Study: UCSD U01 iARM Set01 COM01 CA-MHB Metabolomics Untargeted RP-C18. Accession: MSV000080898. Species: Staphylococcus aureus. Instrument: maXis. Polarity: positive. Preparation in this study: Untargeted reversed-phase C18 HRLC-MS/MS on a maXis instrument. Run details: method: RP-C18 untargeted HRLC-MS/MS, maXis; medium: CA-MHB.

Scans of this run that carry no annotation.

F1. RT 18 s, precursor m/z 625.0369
477.990 4
540.006 10
558.016 4
622.029 100
623.032 18

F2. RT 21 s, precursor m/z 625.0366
477.990 4
540.006 10
558.018 4
622.029 100
623.032 19

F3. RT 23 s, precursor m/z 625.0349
477.990 4
540.007 11
558.017 4
622.029 100
623.033 18

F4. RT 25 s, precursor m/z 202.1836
81.076 4
84.087 19
85.070 14
102.096 100
103.101 5
123.122 8
128.109 3
146.120 5
202.183 33

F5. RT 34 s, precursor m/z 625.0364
477.990 4
540.006 10
558.017 4
622.029 100
623.032 19

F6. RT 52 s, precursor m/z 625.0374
477.989 4
540.007 10
558.017 3
622.029 100
623.032 18

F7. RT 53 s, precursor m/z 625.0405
477.990 4
540.007 10
558.017 4
622.029 100
623.033 19

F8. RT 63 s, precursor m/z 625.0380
477.991 4
540.006 10
558.018 4
622.029 100
623.032 19

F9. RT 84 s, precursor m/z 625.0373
477.990 5
540.006 11
558.017 4
622.029 100
623.032 19

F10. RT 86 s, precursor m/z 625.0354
477.989 4
540.006 10
558.016 3
622.029 100
623.032 19

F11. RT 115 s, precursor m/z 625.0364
477.990 4
540.007 10
558.016 4
622.029 100
623.032 18

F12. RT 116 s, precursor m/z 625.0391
477.990 4
540.006 11
558.017 4
622.029 100
623.032 19

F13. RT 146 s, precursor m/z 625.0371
477.989 4
540.006 11
558.016 4
622.029 100
623.032 19

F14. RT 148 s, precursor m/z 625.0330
477.990 4
540.007 11
558.017 4
622.029 100
623.032 19

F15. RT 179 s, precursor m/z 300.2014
81.075 25
102.096 23
115.043 24
123.120 53
143.099 92
145.054 90
159.070 55
202.111 100
216.127 90
245.151 68

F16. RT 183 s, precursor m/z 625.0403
477.990 4
540.006 10
558.017 4
622.029 100
623.032 18

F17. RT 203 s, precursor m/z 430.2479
102.095 4
115.044 6
123.122 11
159.068 24
176.097 4
216.126 100
217.130 10
242.143 4
430.244 12

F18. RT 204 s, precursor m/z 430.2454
99.049 5
102.096 6
115.044 16
123.121 19
159.069 30
176.095 4
216.126 100
217.129 12
242.141 6
430.245 10

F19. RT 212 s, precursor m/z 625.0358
477.989 4
540.006 10
558.017 4
622.029 100
623.032 18

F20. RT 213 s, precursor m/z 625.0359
477.990 4
540.007 12
558.017 4
622.029 100
623.032 19

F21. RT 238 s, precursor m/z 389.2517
387.237 11
389.253 100

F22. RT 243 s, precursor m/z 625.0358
477.990 4
540.006 10
558.016 4
622.029 100
623.032 19

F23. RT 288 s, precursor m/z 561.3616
86.100 5
561.362 100

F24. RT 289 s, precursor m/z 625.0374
477.990 4
540.006 10
558.017 4
622.029 100
623.032 19

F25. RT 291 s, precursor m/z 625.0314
477.989 4
540.006 11
558.017 4
622.029 100
623.033 19

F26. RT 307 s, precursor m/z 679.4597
679.461 100

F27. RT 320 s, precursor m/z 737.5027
437.185 3
737.502 100

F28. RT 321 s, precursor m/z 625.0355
477.990 4
540.006 10
558.017 4
622.029 100
623.032 20

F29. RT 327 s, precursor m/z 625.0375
477.990 4
540.007 10
558.016 4
622.029 100
623.032 18

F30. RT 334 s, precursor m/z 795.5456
795.545 100

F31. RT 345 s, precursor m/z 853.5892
142.952 4
853.587 100

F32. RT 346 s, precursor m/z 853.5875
853.586 100

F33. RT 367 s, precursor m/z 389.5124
167.060 12
207.035 14
223.066 62
224.067 12
225.046 100
226.047 31
227.045 11
299.063 49
300.064 12
301.062 12

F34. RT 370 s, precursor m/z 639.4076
639.298 3
639.408 100

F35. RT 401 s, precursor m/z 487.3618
485.117 24
487.363 100

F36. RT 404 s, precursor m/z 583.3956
368.354 8
369.354 3
558.016 6
583.396 100

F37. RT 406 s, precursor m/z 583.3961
115.046 3
175.139 3
311.300 4
328.330 3
368.357 18
369.362 5
558.021 8
583.396 100

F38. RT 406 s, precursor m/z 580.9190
123.122 14
175.137 13
368.357 100
369.359 14

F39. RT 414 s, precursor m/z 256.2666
74.067 3
88.082 10
102.096 9
116.111 4
130.125 3
256.267 100

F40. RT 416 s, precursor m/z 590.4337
117.096 51
175.138 20
310.313 20
590.434 100

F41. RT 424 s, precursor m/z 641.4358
115.082 2
117.097 3
175.137 2
233.180 3
283.264 3
641.438 100

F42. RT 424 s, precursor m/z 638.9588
117.097 100
175.138 90
233.177 60
283.263 65

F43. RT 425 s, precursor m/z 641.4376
117.096 7
175.138 2
186.129 2
233.178 2
331.217 1
389.257 2
641.437 100

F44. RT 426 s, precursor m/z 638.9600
81.037 36
117.094 100
175.138 80
233.175 30
291.218 40
487.321 34

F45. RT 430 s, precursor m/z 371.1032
73.054 21
167.061 16
267.004 31
268.983 20
283.033 16
285.012 100
286.015 44
287.011 18
299.065 48
368.432 17

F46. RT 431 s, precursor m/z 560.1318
223.066 10
224.067 7
225.051 11
287.014 8
301.063 10
302.062 9
357.071 22
358.067 17
359.066 8
560.133 100

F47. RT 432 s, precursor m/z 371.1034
73.054 26
91.063 19
167.060 12
267.002 32
268.981 28
285.012 100
286.013 21
287.011 17
299.063 63
300.064 16

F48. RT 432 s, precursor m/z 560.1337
223.068 15
225.063 14
226.060 10
287.015 13
288.014 12
301.065 16
356.076 11
357.069 12
358.072 22
560.134 100

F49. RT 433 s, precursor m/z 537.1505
223.067 65
225.046 38
282.282 73
285.012 70
286.013 21
299.065 58
299.307 18
355.073 100
356.073 36
357.069 21

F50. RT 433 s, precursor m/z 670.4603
117.097 4
175.136 3
667.792 6
670.459 100

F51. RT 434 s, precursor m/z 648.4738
87.050 22
117.096 100
175.135 47
233.175 21
347.181 42
441.293 38

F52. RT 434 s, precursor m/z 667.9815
117.098 97
175.139 100
186.128 59
233.177 81
447.296 41
496.265 41

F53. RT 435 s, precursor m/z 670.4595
117.094 3
175.137 3
233.178 2
255.160 1
291.223 1
313.205 1
667.467 1
667.792 2
670.459 100

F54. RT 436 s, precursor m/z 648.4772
117.096 100
147.123 18
175.138 37
189.168 20
233.179 21
347.179 19
403.241 12
441.295 33
442.299 15

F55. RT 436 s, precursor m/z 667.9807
117.095 100
175.137 74
233.180 48
291.219 33
371.245 29
389.256 26
429.296 21

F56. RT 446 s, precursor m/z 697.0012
99.083 18
117.096 100
175.137 100
176.141 17
186.129 36
233.179 44
371.243 19
389.252 28

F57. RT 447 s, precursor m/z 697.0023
115.080 15
117.096 100
157.127 15
175.137 93
186.128 29
233.176 35
255.167 14
313.205 14
621.409 15

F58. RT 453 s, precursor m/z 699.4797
355.075 5
699.477 100

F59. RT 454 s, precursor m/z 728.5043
117.097 4
175.139 4
186.130 5
233.179 5
685.436 3
728.500 100

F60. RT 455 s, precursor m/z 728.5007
81.038 1
115.080 2
117.096 7
157.109 1
175.137 4
186.130 1
233.175 1
244.167 1
685.440 2
728.500 100

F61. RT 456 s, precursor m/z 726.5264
117.095 100
157.107 14
175.137 64
186.130 17
233.180 34
291.220 24
313.202 21
371.238 12
429.294 13
685.431 19

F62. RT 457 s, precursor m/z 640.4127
617.415 5
640.413 100

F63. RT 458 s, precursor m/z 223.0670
116.978 7
151.027 6
169.038 15
191.005 37
196.979 13
207.036 48
208.038 8
209.016 100
210.016 11
211.015 10

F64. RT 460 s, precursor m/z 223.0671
151.031 26
191.005 22
207.035 49
208.035 13
209.014 100
210.017 23
211.013 16
214.993 12

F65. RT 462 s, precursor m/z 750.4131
709.383 100
710.387 40
711.381 43
712.382 18
747.499 3

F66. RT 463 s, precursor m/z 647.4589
147.121 4
189.167 4
291.116 7
347.179 15
348.183 5
385.233 3
441.296 12
442.298 4
591.399 4
647.461 100

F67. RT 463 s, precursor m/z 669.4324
87.049 9
117.093 3
189.114 3
483.371 3
484.374 3
646.436 4
646.926 3
653.479 3
667.452 4
669.432 100

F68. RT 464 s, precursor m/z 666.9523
87.049 100
136.069 19
175.136 19
233.179 21
417.254 24
496.269 18
497.280 24
646.448 18
646.932 29
647.436 19

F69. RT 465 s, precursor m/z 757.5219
117.096 4
157.113 2
175.134 5
176.139 1
233.175 4
291.217 2
313.198 1
429.287 2
713.396 2
757.521 100

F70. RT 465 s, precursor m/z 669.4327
87.050 5
359.031 3
622.030 4
646.426 8
646.943 4
667.465 7
669.434 100

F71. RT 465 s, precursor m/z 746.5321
117.096 48
175.137 31
177.094 7
186.129 11
233.179 30
234.182 7
255.160 8
313.201 7
709.384 100
710.384 22

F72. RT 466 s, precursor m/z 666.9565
87.049 100
117.096 36
497.278 32
498.293 35
558.027 30
646.429 39
646.931 46
664.430 30
664.478 36
665.431 36

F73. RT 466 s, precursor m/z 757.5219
117.096 11
175.136 6
186.126 1
215.152 1
233.176 3
291.220 1
313.204 1
349.259 1
679.471 1
757.522 100

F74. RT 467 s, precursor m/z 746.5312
99.088 10
117.096 77
118.100 11
175.137 49
176.140 12
233.178 23
291.218 11
389.253 12
709.380 100
710.384 19

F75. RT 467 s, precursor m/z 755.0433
117.095 87
175.137 59
186.127 23
215.150 12
233.178 26
291.219 18
710.390 34
711.380 100
712.387 45
713.392 12

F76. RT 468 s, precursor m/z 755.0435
117.095 73
175.137 50
186.128 20
233.180 26
291.223 13
447.294 16
710.385 54
711.383 100
712.383 52
713.389 15

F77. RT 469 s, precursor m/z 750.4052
117.096 29
175.137 21
186.127 5
233.178 15
545.367 5
709.288 5
709.383 100
710.383 74
711.378 60
712.381 22

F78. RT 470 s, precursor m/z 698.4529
87.049 14
115.080 3
223.070 4
285.008 3
355.072 3
675.459 4
675.949 5
698.453 100

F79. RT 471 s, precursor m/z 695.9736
87.050 100
117.097 17
145.091 16
203.134 17
261.173 18
417.250 17
533.344 15
675.454 30
676.454 16
693.456 20

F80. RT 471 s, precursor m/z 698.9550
87.049 12
200.124 3
355.072 4
675.454 8
698.956 100

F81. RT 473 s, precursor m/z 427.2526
179.005 47
194.999 55
197.015 76
198.994 39
213.010 100
214.991 40
229.004 47
265.077 46
281.070 31
427.253 100

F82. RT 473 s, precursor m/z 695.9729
87.050 100
117.094 14
145.087 14
203.133 17
693.457 30

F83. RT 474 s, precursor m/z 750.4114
117.096 6
186.127 5
709.382 100
710.383 43
711.380 40
712.386 18
713.392 6
750.408 3

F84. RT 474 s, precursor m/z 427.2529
179.005 56
194.999 58
197.015 100
198.996 54
213.010 84
214.989 62
229.004 69
265.078 51
281.072 40
427.254 98

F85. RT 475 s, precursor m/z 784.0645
99.085 25
117.096 100
175.136 62
186.130 38
215.147 34
233.180 31
389.255 21

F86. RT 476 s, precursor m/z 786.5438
117.096 11
175.138 5
186.128 3
233.180 4
255.161 2
284.826 1
291.216 1
313.197 1
786.542 100

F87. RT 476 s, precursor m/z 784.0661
117.097 100
175.137 85
186.130 65
215.150 37
233.184 37
291.217 22
389.250 23

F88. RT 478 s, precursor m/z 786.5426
81.037 2
117.096 6
157.113 1
175.136 4
186.129 2
233.181 3
389.246 1
545.366 1
786.542 100

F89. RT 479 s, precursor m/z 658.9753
99.085 37
115.080 35
136.066 23
157.127 100
158.130 26
429.271 27

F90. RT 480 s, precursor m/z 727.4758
87.049 13
117.096 3
145.089 3
203.131 2
261.169 2
685.433 4
704.468 2
704.970 3
727.474 100

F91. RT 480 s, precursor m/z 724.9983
87.048 100
200.127 18
203.131 43
533.330 35
725.001 23

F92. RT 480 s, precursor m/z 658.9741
157.126 100

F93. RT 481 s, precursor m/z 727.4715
87.048 16
203.132 7
704.474 3
704.952 3
727.473 100

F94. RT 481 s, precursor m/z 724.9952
80.954 21
87.050 100
145.089 21
157.130 22
203.130 23

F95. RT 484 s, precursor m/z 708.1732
223.068 26
299.064 21
301.062 22
355.072 25
356.072 32
357.071 61
358.071 41
361.029 30
362.029 20
708.170 100

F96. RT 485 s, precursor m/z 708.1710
223.067 27
299.065 26
301.061 38
355.071 31
356.074 38
357.071 86
358.071 35
359.066 23
361.029 30
708.171 100

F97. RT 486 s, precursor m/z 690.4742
99.087 4
157.125 6
190.906 5
223.070 5
686.804 17
687.141 19
687.473 19
687.816 13
688.146 7
690.472 100

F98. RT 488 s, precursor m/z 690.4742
157.130 6
190.908 2
206.145 2
373.099 2
686.737 2
686.805 7
687.139 8
687.473 14
687.792 3
690.474 100

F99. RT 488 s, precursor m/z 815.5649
117.096 12
175.136 7
176.141 2
186.128 4
291.220 3
331.236 2
389.258 3
815.566 100

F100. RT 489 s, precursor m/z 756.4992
87.049 13
756.498 100
